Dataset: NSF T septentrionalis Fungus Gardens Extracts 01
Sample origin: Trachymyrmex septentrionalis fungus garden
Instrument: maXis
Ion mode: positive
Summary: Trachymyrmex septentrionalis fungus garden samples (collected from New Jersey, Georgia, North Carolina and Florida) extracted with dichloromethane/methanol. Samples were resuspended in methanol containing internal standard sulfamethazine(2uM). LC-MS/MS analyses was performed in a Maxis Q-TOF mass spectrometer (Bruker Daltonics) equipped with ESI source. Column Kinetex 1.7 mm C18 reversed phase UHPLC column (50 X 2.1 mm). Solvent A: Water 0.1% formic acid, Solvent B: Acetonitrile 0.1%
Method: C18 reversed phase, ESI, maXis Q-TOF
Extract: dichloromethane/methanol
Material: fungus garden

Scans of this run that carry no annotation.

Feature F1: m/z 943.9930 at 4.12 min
943.9878 100
442.4881 17
650.6691 17
796.8423 16
393.1452 13
825.9583 13
655.7415 12
639.8812 11
820.8760 11
720.8802 11
728.6335 11
656.4435 10
316.0812 10
544.9970 10
594.8076 10
900.0169 9
332.8368 9
346.8586 9
684.9033 9
334.0187 9
592.8575 9
764.3664 9

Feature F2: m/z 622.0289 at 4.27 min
622.0308 100
540.0080 19
538.1656 12
224.9993 11
443.9619 11
399.1684 10
393.9606 10
525.0906 10
434.8098 9
444.9626 9
446.8792 9
558.9246 8
267.0886 8
400.9754 8
438.1422 7
297.0094 7
330.9335 7
396.0899 7
345.0389 7
477.9974 7
354.9419 6
318.1291 6

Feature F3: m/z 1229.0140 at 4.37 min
1229.0054 100
279.1513 18
353.1680 16
293.1587 14
705.8818 14
862.7534 13
309.0735 13
1036.2577 13
935.0369 12
695.0331 11
770.5692 11
1010.9252 11
871.2748 10
1078.0718 9
771.0103 9
943.9921 9
1069.8392 9
846.6278 8
885.2963 8
905.7103 8
1087.5879 7
960.9653 7

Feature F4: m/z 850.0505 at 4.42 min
808.0008 100
241.0765 12
671.0988 11
576.8664 10
445.8410 10
766.9731 9
502.1024 9
580.7742 9
741.4197 9
735.2092 9
490.0049 8
599.0102 8
789.4625 7
809.0067 7
254.9210 7
323.0324 6
670.9932 6
513.9691 6
689.3276 6
809.0532 6
433.1377 6
530.7679 6

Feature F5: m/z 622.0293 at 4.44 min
622.0304 100
297.1118 13
430.8017 12
405.3596 12
379.2417 11
352.9478 11
568.8534 11
408.9400 11
470.9010 11
389.0940 10
382.8223 9
286.0869 9
438.4420 9
255.0861 8
490.5658 8
547.0446 8
588.8776 8
552.3281 8
242.0294 8
366.0046 8
475.9917 8
332.1135 8

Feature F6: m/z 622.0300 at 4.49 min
622.0308 100
487.0427 25
564.8774 19
317.9995 19
451.3766 19
540.9858 17
273.0067 16
358.2133 16
175.1049 15
380.9639 15
603.3679 14
539.9956 13
196.0893 12
562.3077 12
505.8946 12
608.1197 12
558.1547 11
447.0155 11
529.0203 11
353.0109 10
428.0511 10
539.2384 10

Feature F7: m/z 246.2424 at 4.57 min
246.2441 100
228.2343 31
173.9973 13
198.1797 13
229.2351 8
202.2154 5

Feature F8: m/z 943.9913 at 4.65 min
291.1582 100
793.8456 68
683.6448 67
799.1082 64
905.7545 63
689.3428 62
706.8596 62
668.8197 59
677.9979 56
694.0452 55
741.7706 54
796.9817 54
878.7155 54
899.7321 54
182.0414 53
690.9266 53
809.4708 53
933.5654 50
266.1880 49
707.0951 49
455.0710 48
411.0615 46

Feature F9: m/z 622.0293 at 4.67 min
622.0325 100
619.0933 19
351.8707 17
238.0372 17
390.8081 17
541.0157 17
392.9580 15
448.4030 13
419.1287 12
419.7154 12
388.8793 11
540.0251 11
504.3979 11
387.1562 11
521.0248 11
525.2966 10
177.1126 10
268.1281 10
498.9439 10
307.9388 10
616.3422 10
412.8232 9

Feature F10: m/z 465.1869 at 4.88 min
194.0091 100
298.2147 54
298.2030 51
251.0638 35
370.8607 21
359.6927 19
373.1072 16
272.9566 15
325.2026 15
315.9023 13
327.1445 13
253.0725 13
388.9669 11
316.8276 11
299.2056 11
449.1715 11
285.1679 11
195.9999 10
273.0926 10
287.8873 10
351.1218 10
417.1415 9

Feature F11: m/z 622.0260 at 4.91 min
622.0275 100
306.1480 15
239.0989 13
417.1673 13
399.4514 12
436.1864 11
468.7856 11
477.9920 10
414.9638 10
418.9947 10
370.8434 10
309.1962 10
367.0610 10
472.8374 9
373.9616 9
479.1904 9
603.2439 9
415.9691 9
375.0285 8
474.9637 8
540.0129 8
202.9313 8

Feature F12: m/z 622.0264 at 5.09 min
622.0231 100
338.1643 25
400.0748 25
441.1167 22
390.8589 21
376.9496 19
558.0165 18
443.0685 16
601.2578 16
343.1534 16
427.0726 16
446.6614 15
379.0274 15
224.0004 14
522.2982 14
429.9422 14
430.9448 14
509.2204 14
341.1221 14
204.9703 13
424.0406 13
426.1544 13

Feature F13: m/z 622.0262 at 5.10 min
622.0285 100
554.9746 16
348.9491 14
515.0096 14
361.0011 13
397.1900 12
214.9820 12
343.8933 12
414.8731 12
533.6009 12
541.0193 11
302.9544 11
179.0673 10
473.5118 10
485.9804 10
399.7167 10
432.8211 10
475.9955 10
178.1078 9
445.3169 9
574.1262 9
353.1020 8

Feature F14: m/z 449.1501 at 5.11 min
337.0202 100
393.0854 38
338.0294 14
394.0909 9
336.1851 8
273.0732 8
421.0964 8
351.9744 7
228.0482 7
385.0088 7
191.0690 7
369.0968 6
227.0534 6
259.9273 6
342.1075 6
181.0272 6
411.1688 5
273.0132 5
316.8586 5
377.1478 5
194.1492 5
260.9936 5

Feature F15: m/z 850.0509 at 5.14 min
807.9964 100
808.0663 32
809.0135 24
575.9365 22
574.9659 21
474.9724 19
579.1710 18
708.2952 17
697.3560 15
593.7247 14
269.9113 14
265.1220 13
305.8660 13
541.6629 13
531.0021 13
257.1159 13
491.0506 12
590.0661 12
531.9022 12
706.6107 12
778.9251 11
704.0623 11

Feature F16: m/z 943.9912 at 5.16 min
944.0020 100
636.9036 15
693.0017 15
796.2584 15
628.8910 15
738.6009 15
651.4072 14
327.1394 12
633.1193 12
723.5626 11
682.6393 10
807.0374 9
529.0194 9
632.8145 8
364.1747 8
656.9263 8
734.7101 8
522.7184 8
641.0286 8
644.7450 8
607.1248 7
630.9768 7

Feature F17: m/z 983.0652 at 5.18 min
922.0042 100
923.0165 19
755.2133 18
514.9893 15
390.3817 14
803.6960 14
670.9443 13
385.1861 13
559.0255 13
629.8237 13
603.0475 12
763.4586 12
830.8403 12
451.1589 12
430.1098 12
587.3241 11
716.1038 11
609.9620 11
920.0488 11
554.2917 11
485.9783 11
527.9424 10

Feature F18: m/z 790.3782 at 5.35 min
409.1609 100
387.1807 97
267.1212 25
388.1808 20
268.1292 8
346.1290 8
369.1732 6
410.1552 5
532.1248 4
389.1889 4
403.9519 4
535.0250 4
650.6057 3
738.9299 3
508.6152 3
404.2024 3
562.9870 3
537.1678 3
598.7705 3
640.2092 2
341.0749 2
588.9308 2

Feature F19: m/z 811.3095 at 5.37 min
425.1332 100
409.1608 18
427.1341 17
426.1613 14
315.9678 11
522.4422 10
790.7744 10
340.2927 9
360.0346 9
312.9653 8
791.1756 8
304.9757 8
631.0341 8
666.9156 7
754.2874 7
689.7819 7
525.4464 7
442.2222 7
480.7429 6
455.2496 6
737.1646 6
556.2241 5

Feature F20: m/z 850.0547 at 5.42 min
807.9980 100
809.0012 22
542.8570 19
408.0004 18
763.9759 16
436.9119 15
564.1705 15
524.4642 13
592.7443 13
467.0848 13
571.4838 13
730.9780 13
832.0933 12
583.6665 12
327.0853 12
558.7853 12
253.0844 11
504.5478 10
397.8392 10
328.7769 10
388.1902 10
574.7267 9

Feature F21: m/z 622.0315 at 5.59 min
622.0244 100
417.0337 19
277.2175 17
361.9261 17
424.1344 16
539.9988 16
334.8097 15
406.9818 13
368.0171 12
393.2360 11
240.9668 11
559.0344 10
289.9373 10
359.2424 10
568.1903 10
539.2215 9
464.8116 8
558.0121 8
438.8350 8
460.0549 7
469.1230 7
477.9895 6

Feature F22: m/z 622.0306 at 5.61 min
622.0230 100
477.9917 32
399.9920 20
184.9452 15
317.1453 13
314.8647 13
209.1130 13
447.4931 13
540.0005 13
351.9942 12
304.8581 12
405.0211 11
424.0967 11
529.9258 11
527.0291 11
316.8922 11
412.3952 11
392.1336 10
444.8343 10
532.0379 10
375.0023 10
564.9631 10

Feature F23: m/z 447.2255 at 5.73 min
331.1316 100
332.1314 35
409.1709 21
231.0781 15
275.0593 11
303.1911 11
280.9158 11
274.8853 10
387.2000 10
175.0192 9
246.0569 9
275.1748 9
258.1258 8
377.0374 8
321.8141 7
349.9764 7
220.9320 7
333.1300 7
382.1133 7
362.9745 7
414.9306 7
332.9873 6

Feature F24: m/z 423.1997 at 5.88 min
423.2013 100
319.9675 10
193.1020 9
369.1487 9
287.9779 9
212.0850 9
295.0771 8
271.9695 7
264.9392 7
288.9364 7
209.0503 7
257.0422 6
324.0150 6
320.9771 6
358.1154 6
296.9785 5
276.9496 5
290.8494 5
299.9417 5
277.1413 4
409.0128 4
406.1770 4

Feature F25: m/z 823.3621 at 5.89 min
437.1947 100
438.1885 18
291.1677 10
603.0613 10
561.0331 10
302.9397 9
467.8506 9
582.2501 8
255.0700 8
756.3012 8
731.8954 8
543.1484 8
376.2449 7
790.0054 7
691.9022 7
681.2919 7
764.6794 7
493.7863 7
571.0603 7
615.9824 6
700.1018 6
539.0029 6

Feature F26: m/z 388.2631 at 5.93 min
265.1580 100
343.2011 66
266.1628 32
388.2681 22
227.0466 13
223.1039 11
269.0809 11
208.9744 10
210.9197 9
275.9057 9
344.8160 8
226.8155 7
383.1844 7
297.0284 7
232.8966 5
358.2193 5
290.9473 5

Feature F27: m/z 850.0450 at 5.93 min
807.9944 100
437.1920 52
676.5052 21
445.9543 20
438.1930 19
809.0034 18
658.1876 16
580.1537 16
652.2159 16
481.5083 15
472.1870 15
847.4286 15
649.0714 14
696.1168 14
249.1454 14
346.8806 13
829.3566 13
262.9505 12
639.7040 12
750.9518 12
344.1358 11
370.0919 11

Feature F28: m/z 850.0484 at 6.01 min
808.0043 100
441.8015 20
442.4995 19
714.2297 19
698.8783 17
358.9935 17
433.0655 16
459.1406 14
718.8953 14
454.2328 13
483.9705 13
532.7905 13
615.2231 13
697.3585 13
815.0927 12
465.8697 12
621.0956 12
610.7491 12
684.5991 12
469.2879 11
549.1088 11
749.0168 11

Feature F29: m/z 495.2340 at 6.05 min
495.2346 100
409.1581 14
178.9785 11
338.1058 10
389.0471 9
255.0546 8
451.2302 8
327.0558 8
269.0497 8
420.8044 7
378.2480 7
434.4781 7
410.1486 7
337.1179 7
324.0423 6
460.8167 6
475.1794 5
475.1239 5
400.8169 4
317.7198 3

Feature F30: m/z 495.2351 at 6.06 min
495.2329 100
337.1140 24
298.8747 15
343.0600 13
279.0634 13
375.1749 12
338.0878 11
295.8366 10
348.0591 10
245.1335 10
439.9034 10
271.0251 9
355.9588 9
438.1856 8
316.9817 8
386.8835 8
258.0411 8
236.1568 7
482.8790 7
409.1547 7
435.0758 7
346.0530 7

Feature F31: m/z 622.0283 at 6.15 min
622.0269 100
558.0063 14
284.1830 14
393.0315 14
571.0390 13
408.0172 13
556.6107 12
289.0439 12
427.2398 12
416.6624 12
318.1337 11
434.1819 10
543.2261 10
565.2516 10
353.1615 10
604.1826 10
408.9547 9
270.8781 9
550.6930 9
605.3260 9
351.2899 9
486.9932 9

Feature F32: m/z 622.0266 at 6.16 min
558.0081 100
208.9225 81
512.0438 73
250.1095 68
380.1201 67
579.1060 66
597.0887 66
619.4493 65
476.0064 63
518.2181 62
388.8590 53
394.0995 53
478.1937 53
207.1563 53
488.0641 53
414.9722 52
588.2216 49
513.0192 47
491.9323 45
292.0367 44
397.8046 43
486.8547 43

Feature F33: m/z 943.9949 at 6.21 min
943.9857 100
323.1510 21
669.1058 19
788.9958 19
774.2146 16
517.5157 16
462.2650 15
217.1122 15
640.8784 15
762.9086 15
386.1473 14
628.2800 14
640.1533 14
937.5618 14
461.1984 14
566.0447 13
694.3972 13
772.1447 13
701.0121 13
476.9950 12
537.1355 12
850.4726 12

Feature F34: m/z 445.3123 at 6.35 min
445.3097 100
362.1886 46
363.1899 30
187.1132 21
255.1115 8
280.0596 8
363.7933 7
368.2556 7
427.0056 7
259.9748 6
187.0783 6
255.0873 6
364.1901 6
268.9970 6
331.2093 5
391.1358 4
389.2620 4
330.1754 3

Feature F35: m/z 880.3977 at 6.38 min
880.3964 100
760.3605 34
820.3375 27
388.7789 24
314.2848 23
731.9028 21
853.8312 18
780.8371 17
830.4749 16
550.7545 16
825.3464 16
508.2629 15
595.0721 15
505.1251 15
683.0524 15
277.1848 14
673.2527 14
723.0880 14
877.5226 14
460.8436 13
511.8135 13
550.0270 13

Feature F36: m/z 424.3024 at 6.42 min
243.0886 100
303.1509 90
364.9373 74
389.2020 70
363.0276 64
307.1282 63
242.7872 62
390.9682 56
318.9695 55
269.8254 54
352.8593 53
321.2225 52
422.0453 43
390.0691 36
421.2613 26

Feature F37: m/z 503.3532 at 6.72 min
503.3582 100
461.1651 13
261.1066 10
403.2075 10
349.0181 10
372.9987 9
351.1938 9
357.2128 9
248.9890 8
416.7826 7
443.1452 7
252.9979 6
426.7533 5
443.1171 5
454.2522 4
388.9482 4
316.8986 4

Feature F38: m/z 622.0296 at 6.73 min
622.0300 100
276.1707 17
448.9618 17
252.1615 15
288.9837 13
395.9647 13
477.0356 12
365.1070 11
271.9304 11
602.0722 11
194.0559 11
323.1883 11
359.0272 11
325.2715 10
395.2136 10
337.0905 10
188.0335 10
512.7232 10
303.0378 9
381.0166 9
356.8739 9
405.1262 9

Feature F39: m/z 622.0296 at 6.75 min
622.0273 100
434.8160 16
466.7444 15
489.1769 14
432.9452 13
396.9289 12
494.7049 11
540.0158 9
500.2081 9
562.3177 9
490.9393 8
228.9530 8
519.0443 8
413.9708 8
455.9879 8
238.9240 8
620.3285 8
244.9000 8
510.0086 7
512.7782 7
579.3459 7
619.2982 6

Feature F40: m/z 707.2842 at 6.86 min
365.1366 100
479.2711 23
438.9745 17
301.2990 16
423.0290 15
356.7907 14
407.2752 13
265.2384 13
569.7874 13
531.2172 13
394.0540 12
629.5237 12
585.2549 11
689.4853 11
391.2055 11
443.3011 11
199.1092 10
705.4583 10
689.9977 10
451.2090 10
651.2125 10
677.1072 10

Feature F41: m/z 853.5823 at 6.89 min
853.5866 100
382.9700 22
809.0140 21
610.3610 17
851.4203 17
807.9971 16
575.5832 16
324.9090 15
338.7732 15
766.0747 15
380.8610 14
313.0735 13
475.0354 13
568.3886 13
583.7387 12
654.3997 12
648.2034 12
729.0146 11
535.3246 11
193.0976 10
434.2209 10
486.2625 10

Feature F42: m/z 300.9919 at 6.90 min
300.9900 100
165.9775 14
268.0129 9
229.0312 7
224.0479 6
225.0409 6
269.0179 6
227.0446 5
279.1452 4
273.1301 4
258.8737 4
284.0540 4
299.3438 4
265.9446 3
197.1248 3
267.0061 3

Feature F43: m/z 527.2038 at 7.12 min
527.2009 100
391.1471 12
524.3240 8
452.2048 7
255.9436 7
444.3340 7
424.8873 7
309.1057 7
391.8858 6
402.9735 6
307.2199 6
471.1150 6
184.0794 6
376.9100 6
340.7900 5
487.0340 5
507.1523 5
344.2116 4
411.0882 4
279.0891 4
392.9016 4
472.2318 4

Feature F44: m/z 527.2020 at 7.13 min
527.2028 100
483.2961 19
271.1919 17
411.0927 17
456.6518 15
378.2808 15
443.2440 14
398.2635 13
346.9645 12
426.6787 12
395.1944 12
389.2563 10
308.8130 10
214.8679 9
465.2257 8
265.1549 7
354.2061 6
381.9081 5

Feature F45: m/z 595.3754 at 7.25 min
309.1806 100
310.1825 33
307.1689 10
311.2143 8
327.1910 7
351.2079 5
435.2211 5
540.7764 5
242.1906 5
490.2968 5
293.1776 4
467.3063 4
264.0118 4
311.1770 4
225.1470 4
310.0208 4
383.1437 4
457.4102 4
559.4120 4
307.2585 4
331.1548 4
570.0395 3

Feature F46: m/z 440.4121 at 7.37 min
340.3161 100
283.2634 79
440.4117 28
422.2657 19
219.0309 15
242.0550 13
302.2964 13
279.2122 12
282.1051 12
284.2755 11
366.3402 11
300.2176 10
285.2686 10
333.2428 9
341.3253 9
300.2805 9
388.1352 8
270.8602 7
379.2706 6

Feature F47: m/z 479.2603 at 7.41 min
189.0497 100
350.1498 79
367.1398 69
479.2630 63
351.1519 44
206.0378 44
318.1594 43
183.0806 30
263.1229 28
317.1624 26
385.2329 23
301.1561 20
314.0400 16
366.1295 16
368.1169 15
179.0490 13
238.0265 13
277.1115 13
352.1486 11
232.0896 11
319.1446 10
309.1523 9

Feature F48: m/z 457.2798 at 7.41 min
277.1606 100
295.1709 83
179.0520 29
296.1751 21
278.1634 21
173.0993 8
297.1740 8
183.0516 7
263.1361 6
295.2452 6
189.1269 6
357.3025 6
442.9828 6
247.2068 5
341.2355 5
231.0621 5
401.1349 5
396.9430 4
379.1604 4
396.4000 4
455.3294 4
397.2376 3

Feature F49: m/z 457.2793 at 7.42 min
277.1603 100
295.1745 84
296.1752 24
179.0538 21
279.1558 15
278.1629 12
179.0912 12
325.2119 6
400.0149 6
455.3116 6
187.1165 5
256.0840 5
297.1769 5
189.1269 4
391.0026 4
226.9613 4
377.2379 4
401.2250 4
239.1396 4
332.1270 4
279.0579 3
276.3405 3

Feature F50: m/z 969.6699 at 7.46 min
969.6662 100
923.1836 11
234.2672 10
615.6627 10
525.2300 10
781.7741 9
233.1765 9
378.8816 8
348.9245 8
709.3381 8
544.6753 8
868.5060 7
595.4207 7
721.2403 7
796.7884 7
890.5610 7
325.1972 6
583.9089 6
464.1957 6
825.2668 6
654.7963 5
688.2374 5

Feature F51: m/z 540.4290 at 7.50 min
340.3217 100
283.2626 23
341.3322 15
423.4074 6
308.2590 6
175.0807 5
285.1505 5
471.1413 5
221.9977 5
226.0497 5
257.1518 5
277.1367 5
296.2793 5
367.2241 5
315.1435 5
525.0956 4
368.8688 4
284.2692 4
463.0212 4
300.2910 4
258.0431 4
367.1458 4

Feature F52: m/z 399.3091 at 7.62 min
399.3082 100
359.1899 41
377.1992 37
375.1604 17
239.0428 17
266.0807 14
309.1345 12
363.1723 12
281.1249 11
358.8140 10
295.0841 10
281.1889 10
320.1738 9
360.1894 9
267.1878 9
203.0872 9
232.1380 8
379.3138 8
376.1737 8
276.9761 7
309.2699 7
382.1875 6

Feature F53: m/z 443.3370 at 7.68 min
443.3329 100
359.1959 11
273.1548 11
227.1568 10
283.2614 8
441.2268 8
441.4146 8
238.1660 8
423.1620 7
182.9694 7
247.1573 7
313.1737 7
199.1444 6
331.1561 5
381.1820 5
226.1202 4

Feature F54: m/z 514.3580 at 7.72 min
511.2134 100
512.2109 47
389.2469 43
295.9669 16
187.0085 16
313.2109 14
447.2889 13
441.9838 12
505.3270 12
503.3154 12
272.9637 11
391.1519 10
427.9864 10
399.1272 10
417.1544 10
215.1627 10
401.1823 10
445.2978 10
446.1855 10
298.1467 9
335.1926 9
506.3267 9

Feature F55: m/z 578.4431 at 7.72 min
364.3195 100
365.3227 25
366.3292 20
307.2649 17
325.2159 13
463.1232 9
308.2682 8
311.1933 8
469.2127 8
578.4351 7
377.3000 7
298.2064 7
266.8215 6
462.9090 6
501.3918 6
555.3359 6
248.8668 6
525.1899 6
329.2447 6
576.2739 6
283.2011 5
359.7579 5

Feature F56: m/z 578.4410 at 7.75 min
364.3239 100
307.2599 29
390.3391 14
333.1528 13
519.2911 13
428.9935 13
325.2126 12
365.3235 12
337.0999 11
323.0004 10
576.3742 10
255.1588 10
324.2933 9
397.3405 9
469.1075 9
525.1831 9
341.0264 9
348.2038 9
576.4127 9
270.9231 8
279.2309 8
364.2703 8

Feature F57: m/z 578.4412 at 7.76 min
364.3219 100
307.2593 25
365.3194 23
578.4360 19
333.2523 14
411.2473 12
342.0609 11
397.3494 11
465.2419 11
277.2119 10
247.0936 9
484.3597 8
575.4289 7
494.2283 7
549.3434 7
467.1075 7
576.5142 7
391.3333 7
347.3020 7
447.1217 7
308.2603 6
460.1241 6

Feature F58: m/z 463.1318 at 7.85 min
299.0597 100
383.3209 37
301.0552 36
283.0273 33
281.0508 32
223.0655 28
265.0212 27
285.0135 25
225.0502 21
227.0239 19
444.2740 17
447.3673 16
355.0714 15
266.1809 14
359.0213 14
265.0928 12
419.1289 12
293.1912 12
268.9836 11
445.1090 11
297.0869 11
226.0442 10

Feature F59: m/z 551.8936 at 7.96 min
389.2529 100
331.2018 94
549.3110 78
275.0862 49
222.1114 43
497.2941 42
204.0566 39
345.1820 39
403.0431 38
273.1693 37
449.2609 37
449.3038 37
302.7877 37
451.3520 35
469.3087 35
447.3086 34
226.0321 33
313.1992 33
374.0064 32
329.1986 31
211.0607 30
435.2257 30

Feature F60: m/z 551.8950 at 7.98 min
447.3009 100
277.1406 56
256.8260 51
369.2189 50
435.2397 48
350.1739 47
383.3637 42
471.3935 42
389.2478 41
549.8348 40
436.9373 39
313.1986 35
340.3186 35
408.8910 34
419.2567 34
279.1098 33
321.2038 33
390.2955 33
467.1241 32
302.1903 32
471.3595 32
506.3399 31
